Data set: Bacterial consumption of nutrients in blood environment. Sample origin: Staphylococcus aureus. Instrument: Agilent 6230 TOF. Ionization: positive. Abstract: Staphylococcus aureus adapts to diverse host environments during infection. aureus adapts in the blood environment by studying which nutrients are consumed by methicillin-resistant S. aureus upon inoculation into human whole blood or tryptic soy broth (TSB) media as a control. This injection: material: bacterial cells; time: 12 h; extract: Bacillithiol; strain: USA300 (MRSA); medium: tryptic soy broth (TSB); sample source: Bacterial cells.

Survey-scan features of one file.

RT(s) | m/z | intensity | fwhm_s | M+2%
368 | 115.087 | 6.1e4 | 7 | -
369 | 134.020 | 9.8e4 | 14 | -
369 | 80.049 | 6.3e4 | 7 | -
379 | 102.127 | 5.0e5 | 27 | -
388 | 171.116 | 2.9e5 | 11 | -
388 | 193.099 | 1.7e5 | 12 | -
397 | 701.498 | 3.1e6 | 16 | 10
398 | 362.934 | 7.3e4 | 85 | -
398 | 430.921 | 5.8e4 | 77 | -
399 | 769.483 | 2.0e5 | 17 | -
399 | 837.469 | 6.9e4 | 19 | 14
400 | 498.224 | 5.8e4 | 18 | -
401 | 226.957 | 1.7e5 | 98 | -
402 | 294.946 | 7.1e4 | 94 | -
402 | 498.908 | 5.3e4 | 64 | -
419 | 84.081 | 1.5e5 | 133 | -
423 | 179.090 | 7.1e4 | 38 | -
428 | 158.966 | 8.4e4 | 127 | -
441 | 116.070 | 4.3e5 | 12 | -
441 | 157.100 | 1.0e5 | 16 | -
442 | 160.037 | 7.9e4 | 11 | -
453 | 207.065 | 6.1e4 | 136 | -
454 | 90.976 | 2.9e5 | 136 | -
454 | 190.049 | 1.8e5 | 137 | -
457 | 202.185 | 1.4e5 | 64 | -
459 | 132.004 | 1.8e5 | 136 | -
459 | 149.020 | 1.2e5 | 136 | -
460 | 173.033 | 1.4e5 | 137 | -
470 | 147.078 | 8.9e4 | 18 | -
472 | 145.110 | 9.8e4 | 60 | -
487 | 261.094 | 5.6e4 | 56 | -
487 | 181.107 | 5.3e4 | 138 | -
490 | 82.034 | 7.1e4 | 135 | -
491 | 140.078 | 1.2e5 | 132 | -
494 | 122.058 | 4.8e6 | 143 | -
494 | 105.043 | 3.4e6 | 143 | -
494 | 64.016 | 2.0e6 | 144 | -
494 | 81.032 | 1.9e6 | 143 | -
494 | 139.075 | 1.6e6 | 143 | -
494 | 180.103 | 4.6e5 | 151 | -
494 | 146.071 | 2.8e5 | 154 | -
497 | 163.087 | 6.5e5 | 153 | -
497 | 197.120 | 9.5e4 | 151 | -
497 | 205.065 | 8.5e4 | 75 | -
497 | 246.093 | 7.2e4 | 74 | -
497 | 263.108 | 5.5e4 | 71 | -
497 | 65.019 | 5.3e4 | 141 | -
499 | 367.246 | 3.0e5 | 80 | -
501 | 101.073 | 6.6e4 | 54 | -
501 | 261.098 | 6.5e4 | 16 | -
503 | 60.055 | 8.6e4 | 70 | -
505 | 368.249 | 7.7e4 | 82 | -
507 | 130.161 | 3.6e5 | 69 | -
510 | 75.101 | 6.1e4 | 39 | -
515 | 256.175 | 6.1e4 | 36 | -
515 | 60.080 | 5.9e4 | 120 | -
515 | 106.954 | 5.6e4 | 21 | -
516 | 74.090 | 1.2e6 | 28 | -
516 | 115.115 | 6.5e4 | 26 | -
516 | 256.166 | 6.0e4 | 25 | -
517 | 60.046 | 8.0e4 | 29 | -
518 | 74.098 | 1.2e6 | 41 | -
518 | 115.124 | 6.4e4 | 38 | -
519 | 121.019 | 2.6e5 | 20 | -
519 | 81.991 | 1.0e5 | 20 | -
520 | 475.327 | 7.6e4 | 17 | -
520 | 483.815 | 6.1e4 | 14 | -
521 | 927.661 | 2.1e5 | 13 | 17
521 | 483.324 | 1.1e5 | 11 | -
521 | 475.337 | 7.1e4 | 11 | -
522 | 943.635 | 1.3e5 | 14 | 25
523 | 160.128 | 2.2e5 | 26 | -
523 | 184.090 | 1.8e5 | 19 | -
523 | 483.314 | 1.0e5 | 18 | -
525 | 200.065 | 3.2e5 | 16 | 8
525 | 176.099 | 2.2e5 | 15 | -
526 | 214.057 | 6.0e4 | 15 | -
527 | 59.052 | 1.1e6 | 29 | -
527 | 76.070 | 7.4e5 | 29 | -
527 | 121.043 | 5.2e5 | 29 | -
527 | 117.087 | 4.5e5 | 29 | -
527 | 162.107 | 3.6e5 | 20 | -
527 | 100.076 | 1.2e5 | 29 | -
527 | 134.111 | 6.0e4 | 29 | -
530 | 60.074 | 6.6e4 | 29 | -
532 | 239.104 | 2.0e5 | 29 | 7
532 | 102.120 | 1.9e5 | 20 | -
532 | 146.111 | 1.7e5 | 14 | -
533 | 106.943 | 6.2e4 | 29 | -
534 | 79.983 | 1.4e6 | 29 | 8
534 | 96.998 | 1.4e6 | 29 | 8
534 | 399.121 | 1.2e5 | 29 | 12
534 | 277.061 | 9.9e4 | 29 | 15
534 | 177.131 | 9.6e4 | 8 | -
535 | 156.037 | 4.0e6 | 11 | 8
535 | 138.026 | 5.6e5 | 29 | 8
535 | 121.009 | 3.0e5 | 29 | 8
535 | 155.042 | 2.3e5 | 29 | -
536 | 122.917 | 7.3e4 | 13 | -
542 | 273.130 | 5.6e6 | 10 | 9
542 | 341.117 | 9.1e4 | 10 | 10
542 | 224.036 | 6.0e4 | 6 | 9
542 | 247.244 | 5.5e4 | 33 | -
543 | 458.195 | 1.1e5 | 11 | -
545 | 390.208 | 3.2e5 | 12 | 10
546 | 575.272 | 7.3e4 | 9 | 14
547 | 507.286 | 1.1e6 | 11 | 11
551 | 352.252 | 1.5e6 | 13 | 3
551 | 469.330 | 6.3e5 | 10 | 4
551 | 586.408 | 9.1e4 | 8 | 6
551 | 725.466 | 8.9e4 | 9 | 10
552 | 235.171 | 5.0e6 | 17 | 2
552 | 491.313 | 3.4e6 | 13 | 4
554 | 676.375 | 6.3e4 | 15 | 9
556 | 58.066 | 5.3e4 | 24 | -
557 | 118.087 | 1.3e7 | 25 | 1
557 | 374.234 | 8.5e5 | 20 | 3
557 | 559.298 | 1.2e5 | 17 | 6
560 | 442.221 | 1.1e5 | 22 | 4
560 | 219.212 | 6.2e4 | 22 | -
561 | 191.180 | 1.5e5 | 19 | -
561 | 325.142 | 9.3e4 | 26 | -
562 | 257.154 | 8.2e6 | 16 | 2
562 | 208.061 | 8.1e4 | 14 | -
566 | 97.005 | 2.5e5 | 31 | 8
567 | 79.990 | 2.6e5 | 32 | 8
568 | 138.041 | 9.7e4 | 52 | -
569 | 283.169 | 1.8e5 | 13 | 4
569 | 121.016 | 5.4e4 | 32 | -
570 | 144.104 | 7.8e4 | 14 | -
572 | 102.127 | 2.6e5 | 147 | -
572 | 166.088 | 7.4e4 | 15 | -
575 | 177.139 | 2.2e5 | 38 | -
575 | 241.160 | 1.3e5 | 17 | 4
575 | 80.049 | 6.7e4 | 72 | -
577 | 371.248 | 2.2e5 | 19 | 4
577 | 400.185 | 7.8e4 | 10 | 6
581 | 140.070 | 2.6e6 | 57 | 1
581 | 198.115 | 4.2e5 | 57 | -
583 | 378.177 | 5.7e4 | 45 | -
584 | 181.099 | 6.3e5 | 59 | -
585 | 182.107 | 5.8e4 | 64 | -
586 | 101.075 | 7.1e4 | 72 | -
587 | 477.212 | 8.8e4 | 26 | 14
588 | 353.229 | 7.9e4 | 65 | -
589 | 302.121 | 1.3e5 | 53 | -
589 | 499.194 | 9.7e4 | 27 | 14
590 | 134.118 | 8.5e4 | 143 | -
590 | 521.175 | 5.4e4 | 44 | 16
592 | 374.187 | 1.5e5 | 17 | 4
592 | 257.106 | 8.2e4 | 11 | -
592 | 235.128 | 7.0e4 | 10 | -
593 | 368.248 | 6.4e4 | 70 | -
598 | 74.097 | 1.1e6 | 76 | -
598 | 130.160 | 3.4e5 | 136 | -
599 | 367.245 | 2.4e5 | 70 | -
602 | 256.174 | 5.3e4 | 65 | -
603 | 115.123 | 6.1e4 | 76 | -
604 | 383.154 | 1.7e5 | 105 | -
606 | 205.065 | 9.8e4 | 70 | -
607 | 381.193 | 1.2e5 | 11 | -
612 | 208.111 | 6.3e4 | 14 | -
614 | 732.643 | 1.2e5 | 12 | 15
615 | 247.173 | 9.5e4 | 64 | -
615 | 131.118 | 8.1e4 | 59 | -
615 | 263.107 | 6.6e4 | 69 | -
615 | 183.085 | 5.5e4 | 73 | -
616 | 246.092 | 8.9e4 | 70 | -
617 | 340.130 | 1.1e5 | 11 | -
619 | 830.676 | 1.0e5 | 11 | 18
620 | 713.599 | 1.2e5 | 11 | 14
621 | 691.618 | 3.3e5 | 10 | 14
621 | 808.694 | 7.8e4 | 10 | 16
622 | 439.198 | 1.1e5 | 9 | -
623 | 664.581 | 7.7e4 | 9 | 12
624 | 413.183 | 6.2e4 | 10 | -
625 | 623.555 | 6.2e4 | 13 | 12
627 | 152.120 | 2.1e5 | 15 | -
631 | 147.107 | 5.3e4 | 125 | -
635 | 221.191 | 2.6e5 | 25 | -
638 | 58.065 | 5.5e4 | 25 | -
639 | 104.107 | 2.2e7 | 27 | -
639 | 243.190 | 1.8e6 | 14 | 34
639 | 207.211 | 3.2e5 | 11 | 1
640 | 445.313 | 8.2e4 | 15 | 9
642 | 60.080 | 1.9e5 | 115 | -
645 | 321.207 | 1.2e5 | 20 | 3
655 | 391.177 | 1.6e5 | 6 | -
656 | 409.188 | 7.3e4 | 7 | 5
658 | 231.176 | 1.2e5 | 7 | -
659 | 247.172 | 1.5e5 | 39 | -
660 | 223.080 | 1.4e5 | 6 | -
661 | 462.214 | 2.3e5 | 7 | 5
661 | 368.186 | 6.7e4 | 6 | -
661 | 368.248 | 6.0e4 | 60 | -
662 | 140.073 | 6.4e5 | 46 | -
662 | 268.108 | 3.3e5 | 5 | -
662 | 181.103 | 1.7e5 | 52 | -
662 | 480.225 | 5.9e4 | 6 | -
663 | 132.004 | 6.9e4 | 63 | -
